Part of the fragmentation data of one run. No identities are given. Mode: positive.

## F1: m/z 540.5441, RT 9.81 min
+++ (40-100%): 540.5436 | ++ (10-40%): 282.2772 538.5221 | + (0-10%): 252.2697 256.2382 264.2076 264.2675

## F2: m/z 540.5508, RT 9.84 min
+++ (40-100%): 540.5468 | ++ (10-40%): 264.2637 | + (0-10%): 252.2562 282.2771 283.2880 284.2886 404.1581 538.5255

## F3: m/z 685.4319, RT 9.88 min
+++ (40-100%): 685.4310 | + (0-10%): 684.5875 685.2241 685.5607

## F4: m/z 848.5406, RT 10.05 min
+++ (40-100%): 146.9823 597.4846 721.4753 780.5502 781.5535 | ++ (10-40%): 575.4968 576.5021 598.4849 722.4799 782.5332 | + (0-10%): 146.9487 721.3683 722.4108 723.4805

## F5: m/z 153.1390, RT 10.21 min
+++ (40-100%): 153.1352 | ++ (10-40%): 96.0829 | + (0-10%): 125.1069 137.1040 137.1241

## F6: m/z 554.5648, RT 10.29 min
+++ (40-100%): 554.5663 | + (0-10%): 552.5258

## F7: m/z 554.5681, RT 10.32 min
+++ (40-100%): 554.5657 | + (0-10%): 551.3643 552.5156 552.5737

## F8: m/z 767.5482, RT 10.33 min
+++ (40-100%): 184.0730 | ++ (10-40%): 758.5734 | + (0-10%): 146.9799 185.0753 575.5035 597.4834 598.4938 721.4789 722.4850 758.4825 759.5701

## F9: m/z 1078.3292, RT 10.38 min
+++ (40-100%): 780.5538 781.5533 | ++ (10-40%): 782.5604 | + (0-10%): 146.9859 597.4919 721.4732 722.4246 722.4851 778.5719 780.3432 781.2476 782.4601

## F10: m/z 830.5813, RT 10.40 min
+++ (40-100%): 146.9825 184.0761 256.1163 647.5161 | ++ (10-40%): 257.1171 645.4971 646.4905 648.5003 770.4892 771.4953 772.5078 828.5543 | + (0-10%): 197.0486 625.5105

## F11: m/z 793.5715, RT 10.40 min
+++ (40-100%): 184.0750 780.5546 | ++ (10-40%): 146.9846 597.4865 609.4976 721.4742 733.4577 737.4800 745.4541 745.4990 746.4766 747.4996 781.5645 793.5743

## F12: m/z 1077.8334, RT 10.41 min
+++ (40-100%): 780.5643 | ++ (10-40%): 721.4849 780.4448 781.5696 782.5645 | + (0-10%): 184.0436 184.0756 721.4203 722.4910 754.4932 754.5688 755.5294 779.5305 782.4540

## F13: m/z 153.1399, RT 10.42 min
+++ (40-100%): 153.1386 | ++ (10-40%): 111.0936 | + (0-10%): 96.0801 98.0790 112.0852 123.0945 125.1057

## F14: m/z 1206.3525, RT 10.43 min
+++ (40-100%): 780.5604 781.5568 | ++ (10-40%): 184.0721 745.4879 758.5795 759.5506 781.3508 804.5593 806.4922 806.5814 807.5898 848.5954 | + (0-10%): 721.4877 848.5350

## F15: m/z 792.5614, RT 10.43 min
+++ (40-100%): 146.9832 184.0758 | ++ (10-40%): 185.0723 597.5085 609.4835 621.4776 721.4882 722.4756 737.4843 747.5138 780.5567 781.5693 792.5568 | + (0-10%): 623.4979

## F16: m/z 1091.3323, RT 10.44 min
+++ (40-100%): 780.5578 781.5613 | ++ (10-40%): 781.4745 782.5629 | + (0-10%): 146.9866 598.4873 721.4798 722.4609 722.5080 778.5610 780.4118 782.5112 783.5616 804.5695

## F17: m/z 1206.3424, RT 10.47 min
+++ (40-100%): 780.5476 | ++ (10-40%): 184.0718 721.4885 758.5739 759.5830 780.4391 781.5511 782.5535 804.5694 805.5615 806.5463 | + (0-10%): 722.5377 804.5287 805.5114

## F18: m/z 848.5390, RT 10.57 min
+++ (40-100%): 146.9818 597.4830 721.4769 780.5499 781.5539 | ++ (10-40%): 575.5005 598.4909 722.4819 782.5627 | + (0-10%): 465.2352 576.4884 598.4062 599.4877 723.4901

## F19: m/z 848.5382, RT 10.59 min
+++ (40-100%): 146.9819 597.4855 721.4728 780.5482 781.5518 | ++ (10-40%): 575.5004 598.4895 722.4829 | + (0-10%): 576.5024 597.4003 599.4781 723.4850 780.3737 782.5621

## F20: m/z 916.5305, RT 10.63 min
+++ (40-100%): 146.9816 597.4789 721.4788 780.5486 781.5580 | ++ (10-40%): 164.9930 575.4743 575.5068 598.4880 722.4756 780.4407 781.4761 781.5291 782.5701

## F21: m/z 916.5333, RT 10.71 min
+++ (40-100%): 146.9820 780.5545 781.5560 | ++ (10-40%): 575.4855 597.4809 598.4928 721.4169 721.4694 722.4777 780.4592 782.5697 | + (0-10%): 721.3218 722.3904 781.4830

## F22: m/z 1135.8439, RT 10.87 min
+++ (40-100%): 184.0759 758.5786 780.5471 781.5576 | ++ (10-40%): 184.0482 695.4637 721.4755 732.5487 754.5308 755.5497 759.5243 759.5815 782.5632 | + (0-10%): 758.4681

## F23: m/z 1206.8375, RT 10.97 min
+++ (40-100%): 780.5523 781.5503 | ++ (10-40%): 184.0760 721.4863 758.5701 782.5584 804.5477 806.5628 807.5564 848.5390 | + (0-10%): 721.4506 759.5668 804.4135 805.5577

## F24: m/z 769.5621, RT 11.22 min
+++ (40-100%): 184.0725 | ++ (10-40%): 146.9808 758.5697 | + (0-10%): 185.0769 575.5020 597.4854 598.4955 721.4768 722.4754 759.5688 760.5743

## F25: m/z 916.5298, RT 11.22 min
+++ (40-100%): 146.9821 597.4841 721.4797 780.5513 781.5521 | ++ (10-40%): 575.5038 598.4855 722.4565 723.4752 782.5473 | + (0-10%): 184.0727 576.4942 597.3539 780.3969

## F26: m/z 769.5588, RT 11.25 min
+++ (40-100%): 184.0725 | ++ (10-40%): 146.9787 758.5696 | + (0-10%): 185.0766 575.5040 597.4876 598.4828 721.3916 721.4672 722.4742 759.5714

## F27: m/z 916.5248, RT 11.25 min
+++ (40-100%): 146.9814 597.4822 721.4760 780.5532 781.5474 | ++ (10-40%): 575.4792 575.5058 598.4899 722.4682 782.5591 | + (0-10%): 164.9949 597.4031 723.4796 780.3560

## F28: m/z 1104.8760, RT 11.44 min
+++ (40-100%): 780.5598 781.5636 | ++ (10-40%): 782.5663 | + (0-10%): 721.4166 721.4849 722.4860 778.5573 780.3958 781.4373 782.4423 783.5660

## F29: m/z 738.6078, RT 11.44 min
+++ (40-100%): 670.6152 671.6139 | ++ (10-40%): 672.6238 | + (0-10%): 120.9495 164.0105 184.0751 185.0728 575.5201 597.5004 670.3707 670.4778 671.4812 673.6132

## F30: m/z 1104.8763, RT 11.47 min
+++ (40-100%): 780.5581 781.5604 | ++ (10-40%): 721.4819 782.5703 | + (0-10%): 722.4296 722.4858 723.4844 778.5399 779.5508 780.3375 783.5763

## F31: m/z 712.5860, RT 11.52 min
+++ (40-100%): 644.5953 | ++ (10-40%): 645.5995 646.5983 | + (0-10%): 575.4980 644.4169 644.4744 645.5079 646.5519 647.6066

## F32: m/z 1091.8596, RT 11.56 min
+++ (40-100%): 780.5512 781.5474 | ++ (10-40%): 721.4803 782.5385 | + (0-10%): 146.9890 472.2927 597.4952 644.5781 722.4882 778.5222 780.3578 780.4240 781.4460 783.5573

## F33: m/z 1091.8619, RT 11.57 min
+++ (40-100%): 780.5515 781.5466 | ++ (10-40%): 782.5687 | + (0-10%): 472.2877 721.4007 721.4772 722.4203 722.4756 778.5535 779.5570 780.3729 781.4666 782.4897 783.5579

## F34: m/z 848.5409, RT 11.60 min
+++ (40-100%): 146.9814 597.4845 721.4760 780.5503 781.5543 | ++ (10-40%): 575.4998 598.4885 722.4770 782.5600 | + (0-10%): 164.9903 184.0715 576.4988 599.4926 723.4759

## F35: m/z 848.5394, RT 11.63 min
+++ (40-100%): 146.9818 597.4841 721.4814 780.5537 781.5594 | ++ (10-40%): 575.5062 598.4859 722.4839 782.5597 | + (0-10%): 164.9941 576.5060 597.4001 599.4888 723.4875

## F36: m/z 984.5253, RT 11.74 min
+++ (40-100%): 780.5463 781.5651 | ++ (10-40%): 146.9827 597.4095 597.4924 598.4802 721.4739 722.4671 781.4423 782.5665 848.5399 | + (0-10%): 723.4589 723.5146 782.4962

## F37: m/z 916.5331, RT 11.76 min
+++ (40-100%): 146.9808 597.4838 721.4758 780.5580 781.5582 | ++ (10-40%): 575.5013 598.4995 721.4089 722.4830 782.5485 | + (0-10%): 576.5070 598.4434 723.4739 780.3851

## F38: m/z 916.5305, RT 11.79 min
+++ (40-100%): 146.9809 597.4874 721.4828 780.5518 781.5526 | ++ (10-40%): 575.5134 598.4904 722.4808 782.5657 | + (0-10%): 146.9380 576.5037 598.4078 723.4883 781.4446

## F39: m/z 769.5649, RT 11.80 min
+++ (40-100%): 184.0730 | ++ (10-40%): 146.9805 758.5734 | + (0-10%): 185.0768 575.5005 597.4876 598.4894 721.4636 722.4858 759.5724 760.5585 766.5366

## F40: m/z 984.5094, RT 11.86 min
+++ (40-100%): 780.5541 781.5569 | ++ (10-40%): 146.9814 597.4810 598.4804 721.4871 722.4891 780.4888 782.5465 | + (0-10%): 184.0697 465.2285 575.5108 721.4001 848.5668

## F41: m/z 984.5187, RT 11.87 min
+++ (40-100%): 780.5543 781.5587 | ++ (10-40%): 146.9821 597.4929 598.4930 721.4756 722.4478 722.4763 782.5521 | + (0-10%): 184.0742 575.4983 575.5237 721.3925 723.4681

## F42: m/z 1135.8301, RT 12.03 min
+++ (40-100%): 184.0720 758.5682 780.5535 | ++ (10-40%): 728.5074 733.5501 754.5262 755.5484 758.4717 759.5768 781.5462 782.5712 | + (0-10%): 732.5302 756.5458 780.3963

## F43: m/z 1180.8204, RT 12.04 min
+++ (40-100%): 780.5480 781.5495 | ++ (10-40%): 184.0582 754.5197 755.5477 782.5585 804.5432 806.5679 807.5835 849.5178 | + (0-10%): 184.0760 780.3847 804.4899 830.5679

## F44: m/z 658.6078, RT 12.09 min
+++ (40-100%): 658.6089 | + (0-10%): 184.0728 475.3245 640.5972

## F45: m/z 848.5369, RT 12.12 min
+++ (40-100%): 146.9804 597.4824 721.4745 780.5480 781.5527 | ++ (10-40%): 575.5005 598.4891 722.4812 782.5586 | + (0-10%): 465.2348 576.4956 597.3438 721.3248 723.4833

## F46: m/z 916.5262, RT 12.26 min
+++ (40-100%): 721.4782 780.5491 781.5545 | ++ (10-40%): 146.9819 575.5007 597.4831 598.4881 722.4795 782.5566 | + (0-10%): 226.9506 576.5059 599.4921 721.3662 723.4897

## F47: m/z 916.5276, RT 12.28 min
+++ (40-100%): 780.5508 781.5523 | ++ (10-40%): 146.9805 575.4990 597.4836 598.4861 721.4768 722.4832 782.5603 | + (0-10%): 226.9498 576.4930 599.4901 723.4889 780.3665

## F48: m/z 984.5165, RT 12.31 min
+++ (40-100%): 780.5500 781.5571 | ++ (10-40%): 146.9832 597.4830 721.4752 722.4839 782.5658 | + (0-10%): 184.0711 226.9527 575.4919 598.4653 780.3606 783.5558 848.5322

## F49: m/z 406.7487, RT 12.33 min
+++ (40-100%): 184.0742 335.1629 | ++ (10-40%): 124.9979 163.0150 174.9889 181.0253 189.0049 203.0156 225.0379 333.1508 334.1631 336.1673 351.1643 353.1759

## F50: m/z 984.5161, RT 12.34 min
+++ (40-100%): 780.5488 781.5522 | ++ (10-40%): 146.9821 184.0754 597.4838 721.4686 722.4403 722.4866 782.5662 | + (0-10%): 158.9646 362.9225 575.5177 598.4993 806.5726

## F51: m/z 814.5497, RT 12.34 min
+++ (40-100%): 184.0737 780.5508 781.5499 | ++ (10-40%): 146.9802 597.4881 721.4764 722.4727 782.5552 | + (0-10%): 226.9502 478.3282 502.3248 575.5037 598.4828 781.4557

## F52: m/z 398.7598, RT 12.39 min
+++ (40-100%): 337.2033 | ++ (10-40%): 319.1920 331.2156 338.2059 355.2147 | + (0-10%): 124.9972 163.0165 181.0266 184.0710 313.2048 320.1913 339.2121 356.2120 360.2173

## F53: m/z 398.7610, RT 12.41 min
+++ (40-100%): 337.2029 | ++ (10-40%): 163.0156 319.1922 338.2075 355.2128 | + (0-10%): 125.0001 181.0292 184.0723 216.9749 313.2027 320.1979 331.2156 339.2085 356.2177

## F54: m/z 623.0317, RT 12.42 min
+++ (40-100%): 540.0053 623.0300 | ++ (10-40%): 184.0727 393.9697 413.9772 415.9670 455.9893 475.9933 477.9897 539.9304 558.0180 | + (0-10%): 289.9447 351.9575 541.0013

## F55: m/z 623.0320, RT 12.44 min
+++ (40-100%): 477.9877 540.0072 623.0320 | ++ (10-40%): 184.0720 331.9555 393.9683 413.9762 415.9668 455.9846 475.9959 541.0134 558.0135 | + (0-10%): 351.9573 478.9863

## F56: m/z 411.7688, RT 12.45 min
+++ (40-100%): 337.2040 | ++ (10-40%): 163.0188 184.0705 319.1930 321.2176 338.2047 339.2134 343.1996 355.2063 | + (0-10%): 124.9984 181.0270 216.9745 320.2039 357.2146

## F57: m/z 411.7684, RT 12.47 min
+++ (40-100%): 337.2044 | ++ (10-40%): 163.0146 184.0759 319.1935 338.2079 339.2213 343.1867 355.2086 357.2298 | + (0-10%): 95.0909 125.0014 181.0250 216.9750 321.2221

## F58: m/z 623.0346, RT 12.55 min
+++ (40-100%): 477.9903 540.0069 623.0319 | ++ (10-40%): 289.9442 331.9539 393.9730 413.9769 415.9734 455.9883 457.9840 475.9915 541.0116 558.0181 | + (0-10%): 351.9624

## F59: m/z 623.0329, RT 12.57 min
+++ (40-100%): 477.9892 540.0054 623.0323 | ++ (10-40%): 331.9514 351.9617 393.9712 413.9750 415.9708 455.9849 475.9933 541.0076 558.0178 | + (0-10%): 289.9394 457.9795

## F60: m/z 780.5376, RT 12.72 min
+++ (40-100%): 184.0719 | ++ (10-40%): 146.9854 597.4932 | + (0-10%): 112.1269 146.9607 157.0866 159.0594 164.9840 185.0790 465.2471 598.4652 598.4955 713.9169 721.4820

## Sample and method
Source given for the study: animalia
Mass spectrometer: maXis
Preparation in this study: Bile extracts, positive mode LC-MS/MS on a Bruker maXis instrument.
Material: bile
Method: positive mode LC-MS/MS, maXis
Data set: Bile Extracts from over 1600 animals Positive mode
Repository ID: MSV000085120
